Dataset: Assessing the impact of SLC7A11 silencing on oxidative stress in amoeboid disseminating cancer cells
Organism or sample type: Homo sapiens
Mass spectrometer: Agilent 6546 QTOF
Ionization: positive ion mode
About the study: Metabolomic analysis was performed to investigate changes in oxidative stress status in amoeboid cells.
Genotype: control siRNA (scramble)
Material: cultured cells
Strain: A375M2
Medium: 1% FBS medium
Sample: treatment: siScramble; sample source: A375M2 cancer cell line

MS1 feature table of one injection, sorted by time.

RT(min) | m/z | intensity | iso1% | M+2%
19.48 | 415.207 | 2.6e4 | 33 | -
19.48 | 600.264 | 2.2e4 | 42 | -
19.48 | 445.311 | 8.7e3 | - | -
19.48 | 788.379 | 7.8e3 | - | -
19.48 | 573.243 | 7.3e3 | - | -
19.48 | 349.181 | 7.0e3 | - | -
19.48 | 571.383 | 5.3e3 | - | -
19.49 | 584.484 | 1.7e4 | 37 | -
19.49 | 285.093 | 7.4e3 | - | -
19.49 | 369.181 | 5.6e3 | - | -
19.49 | 575.508 | 5.4e3 | - | -
19.49 | 204.038 | 5.2e3 | - | -
19.51 | 564.335 | 2.2e4 | - | -
19.51 | 467.202 | 1.1e4 | - | -
19.51 | 693.312 | 8.9e3 | - | -
19.51 | 477.208 | 8.7e3 | - | -
19.51 | 269.207 | 8.0e3 | - | -
19.51 | 482.321 | 7.9e3 | - | -
19.53 | 189.126 | 2.4e4 | - | -
19.53 | 401.285 | 8.6e3 | - | -
19.53 | 485.228 | 8.1e3 | - | -
19.53 | 371.220 | 7.4e3 | - | -
19.53 | 465.316 | 5.7e3 | - | -
19.53 | 457.289 | 5.4e3 | - | -
19.53 | 399.305 | 5.2e3 | - | -
19.54 | 570.383 | 1.6e4 | - | -
19.54 | 497.276 | 1.1e4 | - | -
19.54 | 193.121 | 9.0e3 | - | -
19.54 | 249.194 | 8.5e3 | - | -
19.54 | 449.212 | 8.0e3 | - | -
19.54 | 314.236 | 5.7e3 | - | -
19.54 | 363.217 | 5.5e3 | - | -
19.54 | 721.502 | 5.4e3 | - | -
19.54 | 916.777 | 5.3e3 | - | -
19.56 | 270.241 | 2.3e4 | - | -
19.56 | 495.297 | 1.3e4 | 42 | -
19.56 | 330.262 | 1.1e4 | - | -
19.56 | 315.191 | 8.6e3 | - | -
19.56 | 562.319 | 8.4e3 | 53 | -
19.56 | 669.321 | 7.0e3 | - | -
19.56 | 519.258 | 6.3e3 | - | -
19.56 | 311.183 | 6.2e3 | - | -
19.56 | 491.223 | 6.0e3 | - | -
19.56 | 882.640 | 5.6e3 | - | -
19.58 | 322.270 | 1.1e4 | - | -
19.58 | 469.217 | 8.1e3 | - | -
19.58 | 539.316 | 7.3e3 | - | -
19.58 | 417.165 | 7.2e3 | - | -
19.58 | 376.317 | 6.7e3 | - | -
19.58 | 263.236 | 5.7e3 | - | -
19.58 | 541.401 | 5.6e3 | - | -
19.59 | 318.239 | 1.8e4 | 31 | -
19.59 | 270.278 | 1.4e4 | - | -
19.59 | 473.316 | 7.8e3 | - | -
19.59 | 525.355 | 6.9e3 | - | -
19.59 | 349.196 | 6.0e3 | - | -
19.59 | 733.336 | 5.5e3 | - | -
19.61 | 313.233 | 1.8e4 | - | -
19.61 | 457.275 | 1.1e4 | - | -
19.61 | 251.141 | 7.2e3 | - | -
19.61 | 313.316 | 5.5e3 | - | -
19.63 | 556.272 | 1.9e4 | 45 | -
19.63 | 1035.377 | 1.6e4 | - | -
19.63 | 353.112 | 1.2e4 | - | -
19.63 | 407.181 | 1.2e4 | - | -
19.63 | 273.089 | 9.7e3 | - | -
19.63 | 1083.847 | 7.6e3 | - | -
19.63 | 565.230 | 6.3e3 | - | -
19.64 | 179.106 | 2.0e4 | - | -
19.64 | 575.332 | 1.4e4 | 57 | -
19.64 | 471.290 | 1.1e4 | - | -
19.64 | 322.237 | 1.1e4 | - | -
19.64 | 133.100 | 8.1e3 | - | -
19.64 | 927.383 | 7.5e3 | - | -
19.64 | 179.069 | 7.5e3 | - | -
19.64 | 559.450 | 7.2e3 | - | -
19.64 | 600.310 | 5.8e3 | - | -
19.64 | 969.665 | 5.7e3 | - | -
19.64 | 383.180 | 5.7e3 | - | -
19.66 | 435.196 | 2.5e4 | 37 | -
19.66 | 175.111 | 1.3e4 | - | -
19.66 | 459.235 | 9.0e3 | - | -
19.66 | 651.273 | 8.1e3 | - | -
19.66 | 595.239 | 7.2e3 | - | -
19.66 | 845.518 | 7.1e3 | - | -
19.66 | 165.053 | 6.8e3 | - | -
19.66 | 115.054 | 6.3e3 | - | -
19.66 | 219.137 | 6.0e3 | - | -
19.66 | 355.346 | 5.8e3 | - | -
19.68 | 209.152 | 2.3e4 | - | -
19.68 | 367.165 | 1.7e4 | 33 | -
19.68 | 585.258 | 1.1e4 | - | -
19.68 | 336.216 | 1.0e4 | - | -
19.68 | 841.348 | 9.3e3 | 53 | -
19.68 | 575.213 | 9.0e3 | - | -
19.68 | 293.208 | 6.2e3 | - | -
19.68 | 423.247 | 5.9e3 | - | -
19.70 | 454.291 | 7.9e3 | - | -
19.70 | 773.359 | 6.9e3 | - | -
19.70 | 534.444 | 6.7e3 | - | -
19.70 | 797.518 | 6.3e3 | - | -
19.71 | 460.412 | 9.3e3 | - | -
19.71 | 476.272 | 7.2e3 | - | -
19.71 | 313.309 | 5.8e3 | - | -
19.71 | 313.192 | 5.7e3 | - | -
19.71 | 485.357 | 5.6e3 | - | -
19.71 | 284.293 | 5.4e3 | - | -
19.71 | 349.117 | 5.4e3 | - | -
19.71 | 381.186 | 5.2e3 | - | -
19.71 | 279.230 | 5.2e3 | - | -
19.73 | 384.216 | 1.5e4 | - | -
19.73 | 320.254 | 1.3e4 | - | -
19.73 | 345.183 | 1.2e4 | - | -
19.73 | 571.219 | 8.8e3 | - | -
19.73 | 548.331 | 7.7e3 | - | -
19.73 | 879.514 | 7.6e3 | - | -
19.73 | 801.492 | 6.9e3 | - | -
19.73 | 539.440 | 6.3e3 | - | -
19.73 | 483.375 | 5.6e3 | - | -
19.73 | 850.557 | 5.3e3 | - | -
19.75 | 451.227 | 1.6e4 | 31 | -
19.75 | 557.400 | 6.6e3 | - | -
19.76 | 499.220 | 1.1e4 | - | -
19.76 | 753.492 | 1.1e4 | - | -
19.76 | 322.269 | 8.8e3 | - | -
19.76 | 396.357 | 6.4e3 | - | -
19.76 | 807.580 | 5.6e3 | - | -
19.78 | 443.259 | 1.5e4 | 24 | -
19.78 | 679.330 | 7.9e3 | - | -
19.78 | 570.313 | 7.5e3 | - | -
19.78 | 701.308 | 7.5e3 | - | -
19.78 | 207.173 | 7.1e3 | - | -
19.78 | 895.538 | 6.2e3 | 62 | -
19.78 | 408.306 | 5.3e3 | - | -
19.80 | 613.295 | 1.3e4 | - | -
19.80 | 757.466 | 1.3e4 | - | -
19.80 | 530.421 | 1.1e4 | - | -
19.80 | 389.170 | 7.6e3 | - | -
19.80 | 367.188 | 7.2e3 | - | -
19.80 | 663.331 | 6.0e3 | - | -
19.81 | 437.191 | 2.0e4 | 27 | -
19.81 | 335.265 | 7.1e3 | - | -
19.83 | 709.467 | 1.4e4 | 40 | -
19.83 | 458.284 | 8.5e3 | - | -
19.83 | 327.214 | 7.7e3 | - | -
19.83 | 534.428 | 5.3e3 | - | -
19.85 | 713.441 | 1.9e4 | 41 | -
19.85 | 565.295 | 1.7e4 | 39 | -
19.85 | 1019.605 | 1.7e4 | 67 | -
19.85 | 526.274 | 1.3e4 | - | -
19.85 | 680.300 | 1.2e4 | - | -
19.85 | 487.184 | 7.6e3 | - | -
19.85 | 887.390 | 7.0e3 | - | -
19.85 | 763.316 | 6.5e3 | - | -
19.85 | 480.305 | 5.2e3 | - | -
19.86 | 1107.448 | 9.6e3 | - | -
19.86 | 569.400 | 7.6e3 | - | -
19.86 | 163.074 | 5.3e3 | - | -
19.88 | 281.221 | 1.5e4 | - | -
19.88 | 303.202 | 9.6e3 | - | -
19.88 | 697.693 | 5.6e3 | - | -
19.88 | 370.214 | 5.3e3 | - | -
19.90 | 669.414 | 2.3e4 | 44 | -
19.90 | 519.410 | 2.3e4 | - | -
19.90 | 665.441 | 1.7e4 | 38 | -
19.90 | 237.110 | 1.2e4 | - | -
19.90 | 664.458 | 9.0e3 | - | -
19.90 | 453.263 | 5.8e3 | - | -
19.91 | 397.139 | 5.7e3 | - | -
19.93 | 507.232 | 1.6e4 | - | -
19.95 | 399.249 | 1.4e4 | - | -
